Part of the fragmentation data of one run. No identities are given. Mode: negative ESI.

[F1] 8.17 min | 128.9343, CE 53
84.944 100%; 63.041 91%; 127.018 84%; 91.875 83%; 69.943 76%; 62.013 73%; 59.029 70%

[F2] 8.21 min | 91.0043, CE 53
89.517 100%

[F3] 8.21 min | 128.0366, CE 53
128.037 100%; 91.989 69%; 91.995 35%; 53.955 10%

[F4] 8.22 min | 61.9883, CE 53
61.988 100%

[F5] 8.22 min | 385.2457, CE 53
91.993 100%; 385.247 54%; 124.904 17%; 67.025 17%; 362.667 15%; 326.772 15%

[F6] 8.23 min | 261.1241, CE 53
91.992 100%; 80.974 47%; 145.872 44%; 114.853 43%; 53.939 36%

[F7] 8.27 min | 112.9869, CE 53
68.996 100%; 112.987 4%; 100.730 4%; 98.083 3%; 94.266 3%; 97.467 3%

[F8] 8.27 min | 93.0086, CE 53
80.432 100%; 74.773 95%; 53.005 93%

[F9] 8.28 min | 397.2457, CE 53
397.249 100%; 130.088 62%; 290.145 55%; 220.856 49%; 203.041 48%; 111.904 43%; 114.968 43%; 73.983 38%

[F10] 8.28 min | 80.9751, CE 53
71.425 100%; 57.009 97%; 65.677 90%; 57.680 80%

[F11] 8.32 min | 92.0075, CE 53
51.320 100%; 64.808 100%; 56.219 96%; 59.867 85%

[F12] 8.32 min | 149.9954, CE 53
91.993 100%; 91.986 30%; 119.748 14%; 57.708 13%; 54.292 12%

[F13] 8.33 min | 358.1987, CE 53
358.200 100%; 91.991 79%; 350.873 41%; 166.021 39%; 102.899 36%; 59.051 27%

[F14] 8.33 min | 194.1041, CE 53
107.655 100%; 91.992 99%; 120.574 94%; 95.997 93%; 118.282 89%; 57.121 84%; 70.462 84%; 54.323 79%; 55.298 75%; 57.289 73%

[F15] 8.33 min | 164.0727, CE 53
148.050 100%; 91.991 45%; 61.823 35%; 71.827 35%; 108.796 35%; 161.700 34%; 98.275 33%; 58.835 31%; 61.851 30%; 67.266 29%

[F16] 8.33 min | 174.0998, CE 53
91.994 100%; 91.989 85%; 142.165 46%; 75.013 41%; 143.075 38%

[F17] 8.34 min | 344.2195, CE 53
74.025 100%; 344.220 82%; 91.991 61%; 300.192 53%; 143.121 51%; 275.873 47%; 199.902 46%; 295.765 45%; 337.870 45%; 52.966 37%; 54.014 35%

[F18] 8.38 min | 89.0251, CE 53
89.025 100%; 71.014 3%; 66.985 2%; 51.819 2%

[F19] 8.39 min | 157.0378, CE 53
97.005 100%; 114.032 77%; 91.992 35%; 59.025 29%; 101.850 22%; 130.030 21%; 133.996 21%

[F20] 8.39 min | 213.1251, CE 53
213.125 100%; 91.990 37%; 169.903 36%; 156.490 34%; 108.232 31%; 170.718 31%; 56.793 26%

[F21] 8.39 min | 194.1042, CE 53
91.993 100%; 145.981 38%; 107.909 30%; 56.958 29%; 59.014 29%

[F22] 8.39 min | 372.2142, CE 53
91.990 100%; 173.100 42%; 275.300 41%; 360.334 39%; 268.007 38%; 115.933 35%

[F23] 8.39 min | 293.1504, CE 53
91.994 100%; 91.988 67%; 293.151 29%; 186.112 25%; 105.075 22%; 130.088 22%; 64.948 18%

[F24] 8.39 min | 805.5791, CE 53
91.992 100%; 78.960 53%; 805.588 27%; 387.335 15%; 174.174 15%; 168.069 14%; 95.079 14%

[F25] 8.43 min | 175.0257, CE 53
91.991 100%; 87.010 34%; 66.889 13%; 72.944 12%; 52.910 11%

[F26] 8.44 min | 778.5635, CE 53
78.960 100%; 255.233 91%; 778.565 43%; 91.994 38%; 91.989 36%; 696.232 32%; 696.105 31%; 556.726 29%

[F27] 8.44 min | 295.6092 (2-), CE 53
96.961 100%; 79.958 64%; 494.259 20%; 80.966 7%; 295.609 7%; 91.989 6%; 106.982 6%; 91.994 5%; 124.009 4%; 420.724 3%; 448.884 3%; 149.195 3%; 137.692 3%; 525.208 3%; 199.407 3%; 119.769 3%; 81.768 3%; 70.747 3%

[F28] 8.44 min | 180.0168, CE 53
91.993 100%; 91.988 82%; 92.985 75%; 68.040 51%; 61.002 50%

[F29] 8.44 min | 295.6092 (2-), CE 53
96.961 100%; 79.958 74%; 494.258 15%; 80.966 9%; 295.610 9%; 495.262 6%; 438.409 4%; 327.379 4%; 355.229 4%; 246.599 3%; 106.982 3%; 99.728 3%; 291.839 3%; 54.428 3%; 51.511 3%

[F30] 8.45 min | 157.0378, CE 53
98.009 100%; 97.006 93%; 76.591 72%; 72.122 71%

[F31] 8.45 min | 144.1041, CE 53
91.992 100%; 138.419 66%; 65.000 60%; 95.495 58%; 72.538 56%; 89.290 56%; 69.835 55%

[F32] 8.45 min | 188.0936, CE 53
91.989 100%; 96.121 87%; 75.887 74%; 90.041 72%

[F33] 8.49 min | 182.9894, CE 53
68.996 100%; 112.987 26%

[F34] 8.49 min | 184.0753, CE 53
68.996 100%; 69.999 45%; 91.993 19%; 91.988 13%; 113.990 13%; 51.037 8%; 59.969 8%

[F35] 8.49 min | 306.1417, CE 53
97.005 100%; 157.038 78%; 77.103 59%; 59.918 58%

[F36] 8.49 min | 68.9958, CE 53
59.731 100%; 66.857 79%; 60.148 67%; 50.185 66%

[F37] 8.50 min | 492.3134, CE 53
194.104 100%; 197.050 95%; 228.882 76%; 57.902 73%; 65.058 71%

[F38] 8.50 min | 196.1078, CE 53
134.367 100%; 64.206 81%; 54.562 74%

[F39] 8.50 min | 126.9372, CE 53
82.947 100%; 91.638 32%; 95.963 27%; 87.335 27%; 66.370 26%; 57.442 22%

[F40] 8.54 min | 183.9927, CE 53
68.996 100%; 69.999 51%; 113.990 26%; 91.993 12%; 91.988 7%

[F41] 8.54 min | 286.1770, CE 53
286.180 100%; 91.992 80%; 95.701 69%; 162.724 63%; 259.365 61%; 192.479 56%; 73.337 55%; 57.266 50%; 53.215 46%

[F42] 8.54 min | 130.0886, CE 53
130.089 100%; 102.224 3%; 60.173 2%

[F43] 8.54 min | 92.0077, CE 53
52.495 100%; 60.779 87%; 57.003 82%; 68.424 80%; 66.399 75%; 50.191 74%; 56.498 73%

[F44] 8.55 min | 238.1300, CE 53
89.025 100%; 91.992 44%; 153.993 18%; 59.995 16%; 52.013 16%

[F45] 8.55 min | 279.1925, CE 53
130.089 100%; 91.991 45%; 148.817 24%; 117.857 24%; 108.002 22%

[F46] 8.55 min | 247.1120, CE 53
247.113 100%; 91.990 70%; 77.413 49%; 60.998 48%; 63.166 47%; 53.316 45%; 51.271 39%; 52.616 38%; 58.679 36%

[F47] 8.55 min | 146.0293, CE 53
91.992 100%; 67.398 62%; 92.694 49%; 102.299 48%; 57.726 47%

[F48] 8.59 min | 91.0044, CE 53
83.975 100%; 60.715 96%; 60.865 89%

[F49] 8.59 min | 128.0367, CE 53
128.037 100%; 91.993 22%; 91.989 20%; 75.030 12%

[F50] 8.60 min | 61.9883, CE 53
61.988 100%

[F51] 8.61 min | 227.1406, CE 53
114.057 100%; 227.142 80%; 112.989 67%; 91.989 67%; 184.998 60%; 71.014 59%; 224.209 49%; 51.027 38%

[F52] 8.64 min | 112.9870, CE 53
68.996 100%; 112.987 4%

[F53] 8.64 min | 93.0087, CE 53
93.010 100%; 65.014 93%; 64.007 34%; 54.001 33%; 53.918 30%

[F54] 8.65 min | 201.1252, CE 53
201.125 100%; 157.136 58%; 130.089 31%; 91.989 28%; 91.994 19%; 85.004 18%; 62.961 14%

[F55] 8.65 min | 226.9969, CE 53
112.989 100%; 149.092 71%; 62.411 58%; 62.923 56%; 58.682 51%

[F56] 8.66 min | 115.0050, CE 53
91.992 100%; 78.121 63%; 77.415 57%; 108.773 52%; 63.788 51%; 80.597 47%; 52.180 43%

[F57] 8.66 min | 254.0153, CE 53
61.988 100%; 89.561 6%; 93.960 6%; 73.209 5%; 80.240 5%; 100.336 5%; 80.236 4%; 91.992 4%; 78.543 4%; 56.458 4%; 50.320 4%

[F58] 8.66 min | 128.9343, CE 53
84.944 100%; 59.084 25%; 64.569 24%; 64.862 23%; 53.994 21%; 54.346 20%

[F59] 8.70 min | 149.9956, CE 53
149.996 100%; 106.006 78%; 88.048 55%; 64.065 54%; 58.929 49%

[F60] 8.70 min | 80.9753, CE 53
54.662 100%; 53.024 79%; 52.806 77%; 51.579 75%; 53.172 72%

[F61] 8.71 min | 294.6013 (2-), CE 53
96.961 100%; 79.958 54%; 492.248 23%; 543.782 13%; 521.900 12%; 304.575 11%; 517.203 10%; 113.291 10%; 119.189 10%; 138.445 10%; 147.923 9%; 121.417 8%; 80.955 8%; 63.963 8%; 55.410 8%; 56.556 8%

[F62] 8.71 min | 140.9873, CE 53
91.994 100%; 91.988 89%; 130.838 36%; 96.009 24%

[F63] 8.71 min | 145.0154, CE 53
57.310 100%; 76.338 99%; 140.519 92%; 55.601 83%; 59.138 80%; 52.418 78%

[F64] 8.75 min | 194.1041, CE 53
91.989 100%; 117.987 18%; 70.138 17%; 57.444 15%; 52.021 14%

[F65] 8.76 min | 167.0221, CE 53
125.020 100%; 69.010 60%; 91.994 57%; 70.013 57%; 91.989 49%; 72.988 42%; 96.022 40%

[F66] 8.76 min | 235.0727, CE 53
91.993 100%; 218.385 45%; 59.372 36%; 129.060 36%; 130.068 34%; 109.207 33%; 76.868 33%; 57.815 32%; 120.672 31%; 96.689 30%; 54.316 30%

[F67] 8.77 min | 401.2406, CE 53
401.243 100%; 91.990 58%; 73.041 55%; 116.073 40%; 303.215 38%; 89.054 32%

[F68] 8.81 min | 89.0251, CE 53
89.025 100%; 87.010 3%; 52.429 2%; 71.014 2%; 53.361 2%; 55.093 2%

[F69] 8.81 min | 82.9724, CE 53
66.476 100%; 62.493 97%; 52.575 93%; 58.617 88%

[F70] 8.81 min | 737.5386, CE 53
78.959 100%; 168.044 3%; 687.552 2%; 737.539 2%

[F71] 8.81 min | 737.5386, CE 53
78.959 100%; 688.553 3%; 168.044 2%

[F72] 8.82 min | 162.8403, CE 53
162.840 100%; 91.994 13%; 96.888 11%; 57.087 10%

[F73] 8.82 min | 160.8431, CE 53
160.844 100%; 91.994 44%; 91.988 30%; 117.983 13%; 122.833 11%; 63.071 9%

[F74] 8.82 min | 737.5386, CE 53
78.959 100%; 80.964 1%; 687.550 1%; 168.044 1%

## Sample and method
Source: Mus musculus
Instrument: Thermo Q Exactive Orbitrap
This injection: treatment: intracerebroventricular leptin; dose: 3 µg per mouse; material: duodenum intestinal content; time: 4 h after injection; sample source: Intestinal content; chromatography: HILIC; Merck SeQuant ZIC-HILIC (150 x 2.1 mm, 5 µm)
Project: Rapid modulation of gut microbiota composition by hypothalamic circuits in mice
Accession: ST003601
